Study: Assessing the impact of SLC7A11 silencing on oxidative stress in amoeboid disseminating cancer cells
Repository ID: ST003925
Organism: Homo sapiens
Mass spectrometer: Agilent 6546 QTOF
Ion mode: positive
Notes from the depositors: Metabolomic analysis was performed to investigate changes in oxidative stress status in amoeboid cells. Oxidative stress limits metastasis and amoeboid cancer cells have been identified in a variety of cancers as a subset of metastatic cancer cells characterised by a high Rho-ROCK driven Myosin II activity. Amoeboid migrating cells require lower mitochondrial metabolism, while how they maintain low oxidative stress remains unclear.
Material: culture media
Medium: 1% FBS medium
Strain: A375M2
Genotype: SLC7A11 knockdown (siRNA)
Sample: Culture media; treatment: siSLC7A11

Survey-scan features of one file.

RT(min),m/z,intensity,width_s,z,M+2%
9.53,797.729,6.9e3,5,3,-
9.53,957.076,6.2e3,5,-,-
9.55,987.503,2.7e4,5,2,-
9.55,790.402,2.1e4,5,-,-
9.55,790.202,1.9e4,5,-,-
9.55,987.251,1.6e4,6,2,-
9.55,790.604,1.5e4,5,-,-
9.55,794.802,1.1e4,5,-,-
9.55,993.250,9.7e3,4,-,-
9.55,992.997,9.5e3,5,2,-
9.55,795.004,9.2e3,5,-,-
9.55,1317.003,7.4e3,4,-,-
9.55,1316.666,7.4e3,6,-,-
9.55,1316.337,6.6e3,4,-,-
9.55,112.020,6.2e3,10,-,-
9.56,155.116,4.3e4,6,1,-
9.56,169.132,4.1e4,6,-,-
9.56,215.137,1.0e4,9,-,-
9.56,790.806,9.0e3,5,-,-
9.56,179.116,8.2e3,6,-,-
9.56,195.111,8.1e3,10,-,-
9.56,113.070,7.5e3,8,-,-
9.56,790.003,6.9e3,5,-,-
9.56,658.835,6.8e3,6,-,-
9.56,1127.794,6.2e3,5,-,-
9.56,658.669,6.0e3,5,-,-
9.58,143.080,3.4e4,7,-,-
9.58,124.075,1.5e4,7,-,-
9.58,141.064,1.2e4,7,-,-
9.58,155.080,1.1e4,10,-,-
9.58,198.100,9.6e3,4,-,-
9.58,101.070,8.9e3,5,-,-
9.58,144.100,6.8e3,11,-,-
9.58,841.254,6.1e3,5,-,-
9.60,169.095,1.8e4,7,-,-
9.60,139.085,1.3e4,6,-,-
9.61,227.100,3.0e4,6,-,-
9.61,297.085,1.9e4,6,1,-
9.61,247.109,1.5e4,6,-,-
9.61,199.106,1.2e4,7,-,-
9.61,564.235,1.1e4,7,1,-
9.61,176.072,9.4e3,4,-,-
9.61,295.072,8.0e3,16,-,-
9.61,130.064,7.0e3,7,-,-
9.61,337.024,6.0e3,5,-,-
9.63,362.238,3.0e4,7,1,-
9.63,202.051,2.2e4,8,-,-
9.63,110.059,2.0e4,11,-,-
9.63,343.096,1.4e4,11,-,-
9.63,239.082,1.4e4,15,-,-
9.63,561.638,1.0e4,15,1,-
9.63,108.043,8.4e3,17,-,-
9.63,170.116,8.3e3,10,-,-
9.63,199.070,6.7e3,6,-,-
9.63,340.256,6.6e3,5,-,-
9.63,793.008,6.1e3,5,-,-
9.65,128.069,4.3e4,16,-,-
9.65,156.064,1.9e4,15,-,-
9.65,130.049,1.5e4,16,-,-
9.65,127.061,1.4e4,13,-,-
9.65,240.121,1.4e4,6,-,-
9.65,142.031,1.2e4,16,-,-
9.65,561.524,1.1e4,16,3,-
9.65,561.608,9.1e3,10,-,-
9.65,991.257,9.1e3,6,-,-
9.65,184.063,8.9e3,9,-,-
9.65,611.480,8.4e3,5,-,-
9.65,665.606,8.1e3,6,-,-
9.65,561.673,8.1e3,13,3,-
9.65,793.204,6.3e3,6,-,-
9.65,561.791,6.3e3,10,-,-
9.65,665.858,6.2e3,5,-,-
9.66,113.004,3.5e4,14,-,-
9.66,186.057,1.5e4,13,-,-
9.66,289.086,1.5e4,9,-,-
9.66,561.496,1.5e4,14,2,-
9.66,550.845,1.3e4,6,2,-
9.66,422.137,1.2e4,7,-,-
9.66,561.554,1.0e4,7,3,-
9.66,812.255,9.1e3,8,3,-
9.66,1126.364,8.3e3,12,-,-
9.66,1118.359,8.2e3,13,1,-
9.66,991.005,7.7e3,5,2,-
9.66,561.925,7.4e3,11,-,-
9.66,561.539,7.3e3,12,2,-
9.66,561.898,6.5e3,6,-,-
9.66,669.483,6.1e3,4,-,-
9.68,1142.343,3.9e4,9,-,-
9.68,313.082,1.1e4,16,-,-
9.68,184.041,1.1e4,17,-,-
9.68,561.581,9.7e3,16,2,-
9.68,974.503,9.0e3,6,-,-
9.68,561.695,8.6e3,16,3,-
9.68,383.089,8.3e3,11,-,-
9.68,424.133,7.7e3,8,-,-
9.68,136.038,7.3e3,15,-,-
9.68,974.705,7.2e3,6,-,-
9.68,974.301,7.0e3,6,-,-
9.68,974.897,6.8e3,5,-,-
9.68,561.734,6.8e3,11,3,-
9.68,372.105,6.6e3,5,-,-
9.68,696.362,6.4e3,4,-,-
9.68,696.506,5.9e3,6,-,-
9.70,561.465,2.2e4,15,2,-
9.70,243.168,2.0e4,11,1,-
9.70,562.136,1.9e4,8,-,-
9.70,413.099,1.9e4,8,-,-
9.70,266.136,1.6e4,5,-,-
9.70,306.096,1.5e4,15,-,-
9.70,561.687,1.2e4,8,3,-
9.70,562.497,7.0e3,10,-,-
9.70,561.940,6.5e3,10,-,-
9.70,561.653,6.2e3,12,3,-
9.71,580.162,2.4e4,10,1,-
9.71,329.078,1.1e4,10,-,-
9.71,441.094,1.0e4,10,-,-
9.71,1297.325,9.5e3,18,1,-
9.71,451.211,8.8e3,7,-,-
9.71,584.129,8.8e3,6,-,-
9.71,598.136,8.6e3,10,-,-
9.71,269.075,8.4e3,15,-,-
9.71,761.105,7.1e3,15,-,-
9.71,561.843,6.9e3,14,-,-
9.71,561.875,6.9e3,14,1,-
9.71,583.454,6.4e3,6,-,-
9.71,424.149,6.2e3,4,-,-
9.73,300.069,4.5e4,12,2,-
9.73,1335.272,2.8e4,18,1,28
9.73,920.865,2.7e4,6,-,-
9.73,767.390,2.6e4,6,2,-
9.73,920.467,2.4e4,5,1,-
9.73,921.066,2.0e4,5,-,-
9.73,593.174,2.0e4,7,-,-
9.73,289.173,1.9e4,11,-,-
9.73,216.121,1.7e4,11,-,-
9.73,311.064,1.7e4,6,-,-
9.73,1150.831,1.5e4,5,-,-
9.73,921.266,1.5e4,5,-,-
9.73,1165.323,1.3e4,9,1,32
9.73,571.339,1.3e4,6,-,-
9.73,1150.569,1.1e4,5,-,-
9.73,329.147,1.1e4,5,-,-
9.73,277.067,1.1e4,8,-,-
9.73,661.190,1.0e4,5,-,-
9.73,709.042,9.0e3,5,-,-
9.73,657.906,8.8e3,5,-,-
9.73,357.210,8.0e3,5,-,-
9.73,660.907,6.7e3,4,-,-
9.75,100.020,4.5e4,5,-,-
9.75,311.155,3.1e4,7,-,-
9.75,920.664,2.7e4,6,-,-
9.75,136.074,2.6e4,7,-,-
9.75,732.444,2.4e4,4,1,-
9.75,767.222,2.4e4,6,3,-
9.75,593.321,2.4e4,6,1,-
9.75,771.053,2.2e4,5,-,-
9.75,767.724,1.8e4,5,-,-
9.75,341.074,1.7e4,6,-,-
9.75,925.062,1.6e4,4,-,-
9.75,1187.714,1.6e4,5,1,-
9.75,230.046,1.5e4,11,-,-
9.75,1150.583,1.5e4,4,-,-
9.75,770.886,1.5e4,5,3,-
9.75,771.387,1.3e4,6,-,-
9.75,522.309,1.2e4,6,-,-
9.75,925.262,1.1e4,6,-,-
9.75,1319.303,1.1e4,10,1,-
9.75,661.046,1.1e4,4,-,-
9.75,924.861,9.7e3,5,-,-
9.75,350.118,9.5e3,5,-,-
9.75,456.277,9.1e3,5,-,-
9.75,159.111,8.7e3,4,-,-
9.75,850.647,8.6e3,6,-,-
9.75,850.445,8.4e3,4,-,-
9.75,767.054,8.2e3,5,-,-
9.75,768.055,8.0e3,5,-,-
9.75,723.229,8.0e3,8,-,-
9.75,761.111,8.0e3,6,-,-
9.75,770.720,7.9e3,4,-,-
9.75,925.663,6.7e3,4,-,-
9.75,425.210,6.3e3,4,-,-
9.75,223.069,6.3e3,5,-,-
9.75,850.848,6.3e3,6,-,-
9.76,174.184,2.3e4,4,-,-
9.76,415.117,2.3e4,11,-,-
9.76,605.352,2.3e4,5,2,-
9.76,187.094,2.1e4,5,-,-
9.76,498.154,2.1e4,8,1,-
9.76,253.115,2.0e4,7,-,-
9.76,329.108,1.6e4,8,1,-
9.76,353.154,1.2e4,4,-,-
9.76,476.302,8.9e3,5,-,-
9.76,658.051,8.9e3,6,-,-
9.76,920.682,8.4e3,6,-,-
9.76,438.136,7.1e3,24,-,-
9.76,255.077,7.0e3,7,-,-
9.76,197.987,6.6e3,20,-,-
9.76,1357.247,6.2e3,7,-,-
9.78,746.198,1.5e4,6,1,-
9.78,528.196,1.4e4,18,-,-
9.78,323.034,1.3e4,6,-,-
9.78,341.165,1.3e4,5,-,-
9.78,951.053,1.0e4,11,1,-
9.78,503.160,1.0e4,12,-,-
9.78,337.082,8.3e3,7,-,-
9.78,550.178,8.2e3,8,-,-
9.78,431.142,7.2e3,7,-,-
9.78,802.211,6.8e3,5,-,-
9.78,707.210,6.5e3,10,1,107
9.78,542.171,6.1e3,6,-,-
9.80,240.121,2.6e4,5,-,-
9.80,464.169,2.3e4,5,-,-
9.80,213.071,1.1e4,7,-,-
9.80,555.220,7.1e3,4,-,-
9.80,194.115,6.7e3,4,-,-
9.80,802.615,6.2e3,5,-,-
9.80,701.360,6.2e3,6,-,-
9.80,301.068,5.9e3,13,-,-
9.81,235.072,1.1e4,5,-,-
9.81,446.159,1.1e4,5,-,-
9.81,407.022,8.2e3,17,-,-
9.81,701.233,6.4e3,5,-,-
9.83,283.072,2.6e4,10,1,-
9.83,706.207,2.1e4,11,-,-
9.83,621.210,1.5e4,6,1,-
9.83,169.074,1.4e4,5,-,-
9.83,570.323,1.2e4,4,-,-
9.83,882.450,9.3e3,6,-,-
9.83,882.651,9.1e3,4,-,-
9.83,316.976,9.1e3,6,-,-
9.83,565.156,7.6e3,8,-,-
9.83,322.993,7.6e3,4,-,-
9.83,769.559,6.4e3,5,-,-
9.83,883.056,6.0e3,5,-,-
9.85,528.273,2.1e4,5,1,-
9.85,212.087,1.3e4,6,-,-
9.85,247.072,1.1e4,15,-,-
9.85,619.410,9.9e3,5,-,-
9.85,882.851,9.7e3,5,-,-
9.85,663.193,8.9e3,10,-,-
9.85,889.460,8.4e3,5,3,-
9.85,140.949,7.8e3,21,-,-
9.85,735.544,6.2e3,5,3,-
9.86,269.109,6.8e3,13,-,-
9.88,102.924,2.1e4,21,-,-
9.88,209.126,2.0e4,5,-,-
9.88,116.940,1.9e4,22,-,-
9.88,458.120,1.6e4,42,-,-
9.88,428.825,1.3e4,20,-,-
9.88,215.123,1.2e4,10,-,-
9.88,904.306,8.7e3,5,-,-
9.88,723.236,8.6e3,6,-,-
9.88,298.867,8.3e3,10,-,-
9.88,878.102,6.6e3,7,-,-
9.88,602.810,6.6e3,5,2,-
9.88,678.480,6.5e3,5,-,-
9.88,407.222,6.4e3,5,-,-
9.90,686.174,3.9e4,10,1,15
9.90,351.573,1.2e4,9,-,-
9.90,425.272,1.2e4,10,1,-
9.90,180.928,1.1e4,21,-,-
9.90,495.236,1.1e4,7,-,-
9.90,775.122,8.5e3,6,-,-
9.90,249.155,7.9e3,23,-,-
9.90,702.141,7.4e3,10,-,-
9.90,434.841,6.9e3,20,-,-
9.90,904.138,6.4e3,8,-,-
9.91,158.959,4.0e4,22,-,-
9.91,236.898,2.3e4,20,-,-
9.91,239.123,1.4e4,7,-,-
9.91,300.214,1.1e4,4,-,-
9.91,343.126,8.7e3,5,-,-
9.93,413.247,3.7e4,5,1,-
9.93,646.183,3.6e4,8,1,16
9.93,520.328,8.1e3,5,-,-
9.93,740.809,7.6e3,5,-,-
9.93,740.661,7.1e3,8,-,-
9.93,694.987,7.1e3,5,3,-
9.95,627.130,9.5e3,17,-,-
9.95,334.219,9.4e3,5,-,-
9.95,319.042,8.6e3,8,-,-
9.95,109.942,6.3e3,22,-,-
9.96,281.093,4.1e4,6,1,-
9.96,146.025,3.7e4,6,-,-
9.96,605.148,3.3e4,7,1,-
9.96,100.020,3.3e4,6,-,-
9.96,303.075,2.8e4,4,1,-
9.96,1121.361,2.4e4,6,1,31
9.96,180.062,2.2e4,20,-,-
9.96,498.154,2.2e4,5,1,-
9.96,797.073,1.6e4,8,1,-
9.96,759.123,1.5e4,7,1,-
9.96,781.108,1.5e4,18,1,-
9.96,255.077,1.4e4,6,-,-
9.96,1143.341,1.3e4,5,-,-
9.96,225.098,1.3e4,5,-,-
9.96,1159.308,1.2e4,5,1,-
9.96,558.180,1.2e4,5,1,-
9.96,544.160,1.1e4,6,-,-
9.96,813.040,1.1e4,8,-,-
9.96,392.124,1.0e4,8,-,-
9.96,563.233,9.7e3,6,-,-
9.96,470.090,9.3e3,6,-,-
9.96,407.025,8.6e3,6,-,-
9.96,951.056,8.5e3,10,1,-
9.96,973.033,8.3e3,7,-,-
9.96,309.127,7.8e3,39,-,-
9.96,819.059,7.1e3,11,-,-
9.96,1335.268,5.9e3,4,1,-
9.98,253.116,4.2e4,5,1,-
9.98,323.034,2.8e4,6,-,-
9.98,600.136,1.9e4,6,-,-
9.98,277.559,1.2e4,6,-,-
9.98,308.102,1.2e4,7,-,-
9.98,621.114,1.1e4,8,-,-
9.98,152.069,1.0e4,5,-,-
9.98,196.915,8.4e3,12,-,-
9.98,1019.014,7.6e3,5,-,-
9.98,815.810,7.4e3,5,-,-
9.98,285.088,6.9e3,5,-,-
9.98,820.014,6.7e3,7,-,-
9.98,803.087,6.4e3,17,-,-
9.98,819.607,6.3e3,4,-,-
9.98,268.553,6.2e3,6,-,-
10.00,815.412,1.5e4,5,-,-
10.00,815.612,1.1e4,6,-,-
10.00,815.212,1.0e4,5,-,-
10.00,114.126,8.0e3,4,-,-
10.00,284.107,7.0e3,5,-,-
10.01,125.026,2.4e4,9,-,-
10.01,366.958,1.7e4,10,-,-
10.01,388.941,8.6e3,9,-,-
10.01,413.099,6.6e3,7,-,-
10.03,175.032,4.1e4,8,1,-
10.03,322.173,2.7e4,5,1,-
10.03,509.213,1.8e4,6,1,-
10.03,209.126,1.8e4,6,-,-
10.03,382.925,1.7e4,9,-,-
10.03,130.085,1.7e4,6,-,-
10.03,473.102,1.5e4,6,-,-
10.03,147.111,1.5e4,6,-,-
10.03,204.132,1.3e4,4,-,-
10.03,407.223,1.3e4,4,-,-
10.03,157.016,1.2e4,10,-,-
10.03,203.079,1.0e4,8,-,-
10.03,519.155,1.0e4,5,-,-
10.03,360.120,9.1e3,5,-,-
10.03,189.068,8.7e3,5,-,-
10.03,117.930,7.1e3,20,-,-
10.03,525.170,6.9e3,4,-,-
10.03,695.117,6.9e3,4,-,-
10.03,126.935,6.5e3,16,-,-
10.05,490.171,3.1e4,6,1,-
10.05,593.171,2.0e4,5,-,-
10.05,465.093,1.8e4,5,-,-
10.05,510.993,1.5e4,6,-,-
10.05,153.064,1.1e4,5,-,-
10.05,284.144,1.1e4,4,-,-
10.05,617.138,1.0e4,5,-,-
10.05,169.015,9.6e3,11,-,-
10.05,471.110,6.8e3,4,-,-
10.05,532.975,6.1e3,5,-,-
10.05,110.974,6.0e3,10,-,-
10.06,489.012,3.6e4,6,1,-
10.06,313.050,2.7e4,5,-,-
10.06,227.100,2.5e4,5,1,-
10.06,139.085,2.3e4,6,-,-
10.06,247.109,1.7e4,6,-,-
10.06,359.031,1.5e4,22,1,-
10.06,518.290,1.4e4,6,-,-
10.06,615.147,1.3e4,5,-,-
10.06,110.059,1.3e4,9,-,-
10.06,199.106,1.3e4,6,-,-
10.06,202.051,1.2e4,6,-,-
10.06,443.112,1.2e4,5,1,-
10.06,609.128,1.1e4,4,-,-
10.06,526.959,9.0e3,5,-,-
10.06,207.042,8.9e3,5,-,-
10.06,335.041,7.7e3,4,-,-
10.06,664.974,7.6e3,5,-,-
10.06,473.034,7.5e3,4,-,-
10.06,199.069,6.7e3,6,-,-
10.08,361.078,3.2e4,6,-,-
10.08,587.146,2.7e4,6,1,-
10.08,431.585,1.8e4,7,2,-
10.08,1147.456,1.2e4,5,-,-
10.08,412.611,1.2e4,6,-,-
10.08,416.225,1.0e4,7,-,-
10.08,1146.957,9.7e3,4,2,-
10.08,703.128,9.3e3,7,-,-
10.08,539.262,8.6e3,5,-,-
10.08,862.181,8.5e3,4,-,-
10.08,295.123,8.0e3,5,-,-
10.08,496.309,7.6e3,5,-,-
10.08,238.022,6.6e3,4,-,-
10.10,105.032,3.8e4,9,1,-
10.10,536.140,1.6e4,7,-,-
10.10,105.043,1.5e4,9,-,-
10.10,218.010,1.2e4,9,-,-
10.10,412.085,1.2e4,6,-,-
